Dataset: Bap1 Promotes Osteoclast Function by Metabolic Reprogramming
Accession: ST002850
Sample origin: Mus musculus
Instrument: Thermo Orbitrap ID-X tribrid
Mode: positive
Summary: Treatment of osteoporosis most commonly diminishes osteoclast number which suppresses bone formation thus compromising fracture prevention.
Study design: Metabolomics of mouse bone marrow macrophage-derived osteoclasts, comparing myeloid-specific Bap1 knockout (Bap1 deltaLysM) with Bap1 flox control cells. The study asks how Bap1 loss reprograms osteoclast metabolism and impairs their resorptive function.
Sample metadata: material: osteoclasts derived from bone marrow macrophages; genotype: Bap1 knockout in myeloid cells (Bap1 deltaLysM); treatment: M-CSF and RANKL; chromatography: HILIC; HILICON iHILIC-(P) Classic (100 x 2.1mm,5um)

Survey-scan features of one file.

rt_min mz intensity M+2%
13.91 355.954 7.2e3 -
13.91 114.103 7.0e3 -
13.91 281.948 6.8e3 -
13.91 230.139 6.7e3 -
13.91 748.827 6.6e3 -
13.91 136.112 6.5e3 -
13.91 182.093 6.3e3 -
13.91 89.060 5.9e3 -
13.91 179.093 5.6e3 -
13.91 169.076 5.0e3 -
13.94 76.039 3.1e3 -
13.97 83.060 3.8e4 -
13.97 127.062 4.3e3 -
13.97 176.976 3.9e3 -
13.97 618.790 3.5e3 -
13.97 259.975 2.8e3 -
14.00 92.037 5.9e4 -
14.00 269.211 4.9e3 -
14.00 85.040 4.0e3 -
14.00 87.067 3.6e3 -
14.00 220.118 3.4e3 -
14.00 183.113 3.3e3 -
14.00 182.118 2.7e3 -
14.00 119.086 2.3e3 -
14.04 436.831 4.9e3 -
14.04 308.091 3.8e3 -
14.04 392.915 2.6e3 -
14.04 284.170 2.6e3 -
14.07 211.144 4.1e3 -
14.07 72.044 3.8e3 -
14.07 237.148 2.7e3 -
14.10 144.981 8.4e3 -
14.10 610.819 2.6e3 -
14.10 163.087 2.4e3 -
14.10 150.058 2.3e3 -
14.13 111.080 4.9e3 -
14.13 212.164 3.5e3 -
14.13 146.118 3.0e3 -
14.17 115.087 5.0e4 -
14.17 431.127 4.1e3 -
14.17 594.832 3.6e3 -
14.17 261.949 3.3e3 -
14.17 138.103 2.8e3 -
14.17 250.892 2.4e3 -
14.20 343.145 1.1e5 -
14.20 257.948 7.1e3 -
14.20 167.107 3.0e3 -
14.20 140.093 2.7e3 -
14.20 239.164 2.7e3 -
14.20 109.065 2.7e3 -
14.20 572.851 2.2e3 -
14.23 74.096 3.8e4 -
14.23 685.282 7.6e3 -
14.23 344.142 4.1e3 -
14.23 147.092 3.1e3 -
14.23 442.839 2.8e3 -
14.23 174.113 2.6e3 -
14.26 138.091 1.4e5 -
14.26 137.046 5.1e3 -
14.26 204.123 2.7e3 -
14.30 209.128 3.0e3 -
14.30 74.071 2.8e3 -
14.30 102.066 2.8e3 -
14.30 256.175 2.4e3 -
14.33 92.037 3.7e4 -
14.33 299.959 3.5e3 -
14.33 137.107 3.2e3 -
14.33 415.902 2.9e3 -
14.33 105.034 2.7e3 -
14.33 115.070 2.7e3 -
14.33 76.039 2.6e3 -
14.33 117.076 2.5e3 -
14.36 132.077 6.8e3 -
14.36 125.038 4.2e3 -
14.40 376.893 9.1e3 -
14.40 202.925 7.4e3 -
14.40 411.918 2.6e3 -
14.43 171.113 6.4e4 -
14.43 136.062 5.6e4 -
14.43 74.096 4.3e4 -
14.43 194.085 1.7e4 -
14.43 124.041 3.8e3 -
14.43 137.050 2.8e3 -
14.43 441.271 2.6e3 -
14.43 121.065 2.6e3 -
14.43 427.378 2.3e3 -
14.46 159.113 1.4e4 -
14.46 111.080 5.3e3 -
14.49 122.098 4.6e3 -
14.49 388.254 2.8e3 -
14.53 180.066 3.3e3 -
14.53 176.977 2.5e3 -
14.56 275.988 2.8e3 -
14.56 182.118 2.7e3 -
14.56 255.159 2.6e3 -
14.56 618.790 2.5e3 -
14.59 178.097 2.5e3 -
14.62 136.062 5.9e4 -
14.62 141.114 9.7e3 -
14.62 165.066 3.3e3 -
